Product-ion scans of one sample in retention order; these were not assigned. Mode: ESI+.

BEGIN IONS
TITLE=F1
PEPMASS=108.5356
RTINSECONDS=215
77.9983 474
87.0029 999
88.0224 508
96.0100 491
97.9994 203
END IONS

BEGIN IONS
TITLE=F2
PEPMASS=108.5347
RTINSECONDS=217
87.0027 999
92.0871 541
95.0365 416
96.0092 430
98.0134 389
104.0363 305
105.0123 527
107.0207 472
END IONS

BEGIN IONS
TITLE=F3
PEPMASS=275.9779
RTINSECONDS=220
80.9483 108
124.9884 95
164.9830 151
175.0411 121
213.9297 121
216.9332 276
220.9584 108
221.9534 95
229.0779 108
234.8992 95
234.9501 999
235.9514 108
236.9417 228
244.0129 125
244.1075 108
248.9456 95
251.9974 116
252.9637 512
253.9666 95
254.9708 99
257.1004 95
257.9605 155
END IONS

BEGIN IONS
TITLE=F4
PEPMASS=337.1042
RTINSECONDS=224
208.9475 51
232.9721 40
242.9055 29
255.9066 53
294.8713 31
294.9143 36
295.9021 49
296.0765 96
297.9749 44
299.0580 63
301.9308 40
308.9075 38
312.9089 45
312.9312 40
314.9196 82
317.1012 44
317.9391 34
318.2288 42
318.8985 38
330.9405 53
335.1075 58
337.1018 999
END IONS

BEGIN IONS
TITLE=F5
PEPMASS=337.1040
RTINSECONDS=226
95.9327 61
158.0080 52
202.9683 63
248.9309 61
257.7852 40
258.0102 59
261.0296 69
262.7715 44
264.8947 36
269.9221 79
276.9135 90
277.9024 56
290.8820 59
294.9106 144
296.9060 52
300.8561 33
303.0619 46
312.9281 138
317.9252 42
320.8721 56
332.0169 31
337.1020 999
END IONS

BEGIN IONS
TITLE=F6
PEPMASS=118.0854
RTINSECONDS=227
86.6516 49
95.5175 63
96.5159 71
98.9810 52
115.5052 153
118.0839 999
END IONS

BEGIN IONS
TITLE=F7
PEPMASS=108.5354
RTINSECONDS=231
86.9726 57
87.0074 101
87.3873 65
87.4074 49
97.5160 172
98.5117 999
106.4979 85
106.5398 76
END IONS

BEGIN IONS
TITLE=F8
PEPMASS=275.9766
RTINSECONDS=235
99.9853 159
101.0019 87
139.1084 101
152.9430 94
174.9951 123
205.0512 90
206.9792 202
211.9882 90
212.9172 119
214.9192 90
216.9391 278
229.0801 224
229.9832 191
234.9483 999
240.9353 101
252.9577 296
253.0124 90
253.9583 133
255.9572 133
257.9676 332
259.9598 188
261.9365 108
END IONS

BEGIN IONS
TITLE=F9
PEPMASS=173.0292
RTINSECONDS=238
96.9938 77
98.0714 64
99.0030 67
102.9693 89
110.9754 54
122.0179 89
130.0057 93
131.9352 140
132.0008 131
143.9975 86
148.0169 83
150.0135 999
151.0113 93
161.0356 83
END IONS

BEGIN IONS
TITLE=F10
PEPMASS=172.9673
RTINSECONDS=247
84.9536 68
122.0189 239
131.0094 154
131.9831 90
132.0024 201
135.0112 166
148.9767 196
149.9742 107
150.0119 999
151.0472 107
153.9559 77
155.0841 107
156.9598 73
END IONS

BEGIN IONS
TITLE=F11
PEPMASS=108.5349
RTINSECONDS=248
78.0098 89
87.5033 70
96.0071 169
97.5148 172
98.5114 999
END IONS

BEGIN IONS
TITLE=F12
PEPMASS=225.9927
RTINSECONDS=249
90.9746 143
95.0826 61
97.1001 58
144.9942 58
158.9637 121
162.0071 93
166.9614 71
173.1377 61
181.9465 110
184.9666 999
185.9682 87
187.0291 61
200.9478 87
202.9827 296
203.9303 78
204.9653 73
207.9842 445
209.9838 88
210.7848 61
213.0528 117
215.9572 61
225.9950 707
END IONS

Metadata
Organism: Citrus sinensis
MS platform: maXis 4G
Preparation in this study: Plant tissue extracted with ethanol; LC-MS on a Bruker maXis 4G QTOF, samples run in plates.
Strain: Temple
Material: Leaf
Genotype: rootstock: Cleopatra Mandarin
Hlb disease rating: 3
Project: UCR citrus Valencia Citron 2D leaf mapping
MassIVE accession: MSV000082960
